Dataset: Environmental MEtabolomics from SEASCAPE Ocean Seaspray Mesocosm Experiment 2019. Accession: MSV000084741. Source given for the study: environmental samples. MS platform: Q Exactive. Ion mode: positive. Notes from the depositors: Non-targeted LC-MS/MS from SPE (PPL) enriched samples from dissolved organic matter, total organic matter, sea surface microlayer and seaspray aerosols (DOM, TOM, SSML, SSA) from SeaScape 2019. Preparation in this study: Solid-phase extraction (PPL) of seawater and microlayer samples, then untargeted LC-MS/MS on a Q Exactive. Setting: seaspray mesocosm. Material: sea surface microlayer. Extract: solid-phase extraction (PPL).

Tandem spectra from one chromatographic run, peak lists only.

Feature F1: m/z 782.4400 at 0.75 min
80.9476|40
82.9446|15
138.9059|9
140.9023|7
196.8647|35
198.8620|40
200.8586|9
254.8235|59
256.8205|100
258.8174|34
277.8702|4
312.7817|7
314.7782|17
316.7750|9
372.7348|9
374.7357|6
408.7820|3
642.2897|3

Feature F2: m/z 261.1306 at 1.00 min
52.0314|1
62.9867|2
86.0959|17
122.9099|2
128.9314|2
147.1793|2
148.0588|5
182.9594|1
202.1045|4
213.0180|2
243.1332|2
261.1268|100

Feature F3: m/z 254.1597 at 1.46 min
98.1223|21
148.0868|21
168.1373|27
208.0598|36
223.8200|23
236.0529|43
236.0901|51
236.1642|100

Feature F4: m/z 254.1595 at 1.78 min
54.9864|40
55.0461|41
58.9082|45
59.9968|41
60.0858|47
64.0912|46
81.9406|46
102.8723|46
136.1103|47
163.0954|85
182.1984|45
188.1954|43
194.0794|69
208.0956|100
228.1483|49
232.2005|52
234.9238|50
236.0910|88

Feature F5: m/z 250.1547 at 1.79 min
122.0589|3
124.0745|3
160.0388|14
177.1006|2
205.0967|97
232.0945|4
232.1309|2
250.1563|100

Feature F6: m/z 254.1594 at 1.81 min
65.0294|46
75.1070|51
96.0808|58
100.8635|55
103.1421|52
109.0567|56
136.0485|85
137.0966|63
139.8773|51
141.9555|55
145.0033|58
154.1220|56
163.0958|100
208.0962|72
227.8094|53
236.0539|59
236.0902|57
236.1656|64

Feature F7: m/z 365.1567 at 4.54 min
70.9509|5
71.9968|5
117.8880|5
117.9008|4
163.2028|4
165.8959|5
207.0529|5
261.1237|5
277.0961|8
296.0037|4
299.8604|4
305.1143|4
305.1494|8
307.1604|5
321.1238|8
347.1224|17
347.1663|60
365.1617|100

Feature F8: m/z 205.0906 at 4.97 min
121.0645|3
131.0851|3
135.0798|3
139.0513|2
145.1014|3
159.0801|4
159.1165|3
161.0645|30
163.0273|2
163.0756|3
167.9227|2
177.0547|2
177.0901|4
177.1263|2
183.0775|64
187.0746|2
187.1115|2
205.0895|100

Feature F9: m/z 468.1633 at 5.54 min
83.0605|7
88.9791|7
141.1037|6
222.0176|32
248.0332|41
249.0409|22
263.0569|30
292.0597|83
293.0664|21
307.0830|68
337.0938|100
351.1104|6
380.1109|54
381.1179|23
387.1465|7
395.1339|14
425.1462|54
456.3369|7

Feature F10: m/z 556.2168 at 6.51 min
222.0181|35
248.0340|44
249.0419|16
263.0570|20
292.0602|49
293.0688|15
307.0837|33
336.0864|44
337.0944|62
363.1107|9
380.1125|100
381.1207|23
395.1357|16
425.1466|74
451.1633|11
468.1648|28
469.1724|16
513.1984|54

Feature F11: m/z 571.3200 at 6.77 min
570.3177|11
571.3194|100

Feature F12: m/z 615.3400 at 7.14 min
241.9731|1
328.2629|1
615.3449|100

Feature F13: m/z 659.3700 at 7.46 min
76.0226|1
81.9951|1
101.9690|1
119.8803|1
145.8637|1
181.1033|1
201.2161|1
209.1233|1
388.2236|1
481.0476|1
633.9220|1
656.2500|1
659.3712|100

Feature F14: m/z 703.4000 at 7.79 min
60.0557|1
125.1226|1
136.1520|1
223.9766|1
357.2005|1
382.1268|1
486.5073|1
548.8384|1
589.5247|1
593.1387|1
703.3973|100

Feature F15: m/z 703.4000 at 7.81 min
75.8831|2
80.0582|1
114.9979|1
124.8594|1
126.9445|1
141.1091|1
141.9547|1
145.9470|1
152.0356|1
191.8989|1
191.9312|2
397.7990|1
422.5107|1
426.9181|1
473.1497|1
613.4603|2
703.3971|100

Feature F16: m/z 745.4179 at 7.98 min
284.8847|1
745.4177|100

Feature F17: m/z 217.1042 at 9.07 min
105.0336|2
129.0539|2
131.0856|2
143.0855|3
147.0799|3
157.1008|4
161.0951|2
171.0801|4
171.1167|5
172.0870|1
175.0757|2
179.0831|1
189.0909|4
189.1275|3
199.0753|3
199.1117|2
202.0768|3
217.1038|100

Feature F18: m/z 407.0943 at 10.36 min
85.8780|3
117.0536|5
118.0235|3
118.0606|3
118.9236|3
183.9109|3
186.2209|10
240.1522|3
291.0455|6
292.2931|3
301.1456|3
308.9579|3
335.1097|50
338.9655|3
349.0883|100
349.1256|55
359.0612|3
407.0884|86

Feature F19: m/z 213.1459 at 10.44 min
66.9071|1
67.0875|1
77.1070|1
112.9775|1
129.0681|1
157.0996|2
171.0782|1
171.1161|1
172.9556|1
175.9866|1
185.0941|2
185.1311|1
195.0791|1
202.1071|1
213.1454|100

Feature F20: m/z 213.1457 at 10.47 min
50.9188|1
57.9254|1
65.8916|1
81.8667|1
93.9604|1
106.0995|1
108.1477|1
141.0910|1
143.0853|1
157.1004|1
171.1166|2
174.8540|1
185.0964|2
185.1325|1
195.1165|1
198.1036|1
213.1458|100

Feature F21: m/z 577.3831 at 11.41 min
82.8938|4
122.9846|4
137.0939|4
143.0674|3
143.8335|5
144.0986|4
159.1283|4
170.1536|21
184.9156|3
198.1134|3
222.7718|3
410.8215|3
437.3020|27
486.2779|3
541.3591|10
558.3291|4
559.3739|46
577.3827|100

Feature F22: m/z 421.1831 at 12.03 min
69.0693|6
149.0233|32
193.0493|100
255.0848|4
261.1112|4
305.0614|4
305.0972|15
335.8035|2
347.3618|2
421.1864|54

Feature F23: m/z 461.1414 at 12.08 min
149.0226|8
193.0491|9
217.0841|4
251.0168|8
256.9758|6
273.3198|5
277.0689|14
323.1470|10
325.9322|5
345.1292|10
363.0707|6
363.1406|49
365.2604|6
375.0684|57
389.2498|42
389.7821|5
421.3076|6
461.1363|100

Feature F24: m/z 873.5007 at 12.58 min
86.0961|27
158.0814|32
179.0934|7
186.0749|19
240.1321|11
243.0974|56
272.2558|7
302.1347|29
312.1186|100
330.1289|43
372.7221|7
401.4129|7
425.2021|11
517.4532|7
588.7901|7
624.0809|7
704.8547|7
821.6074|8

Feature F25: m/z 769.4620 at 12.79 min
62.0688|3
70.0582|3
248.2002|7
269.1562|3
406.7166|4
435.7510|3
565.9887|3
618.6262|5
655.4051|8
673.4213|17
691.4288|49
692.4288|5
709.4406|100
710.4415|11
736.3951|4
751.4454|12
769.4626|73

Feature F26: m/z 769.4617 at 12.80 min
76.8887|3
171.0991|2
173.0949|3
185.9318|3
248.1987|6
290.2104|5
370.7049|3
387.2609|3
655.4114|5
673.4206|22
691.4316|37
692.4280|9
709.4411|100
710.4453|22
734.8652|3
751.4492|10
752.4435|3
769.4638|74

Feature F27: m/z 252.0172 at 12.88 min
59.9829|9
60.0355|8
74.0907|8
111.1452|9
112.9197|9
145.0210|10
191.1194|9
195.2497|8
229.0007|100
230.9985|18
234.9025|10
247.0120|43

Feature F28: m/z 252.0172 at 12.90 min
58.9693|24
61.8922|19
63.9475|20
64.9984|21
113.8573|22
150.0121|25
172.9769|25
199.8993|24
229.0012|100
247.0103|68

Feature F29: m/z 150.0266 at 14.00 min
65.0383|1
66.0418|1
94.0364|1
99.0393|1
112.0470|1
121.0282|2
122.0315|13
150.0266|100

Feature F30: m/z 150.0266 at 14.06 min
66.0418|1
94.0366|1
121.0284|2
122.0316|13
150.0267|100
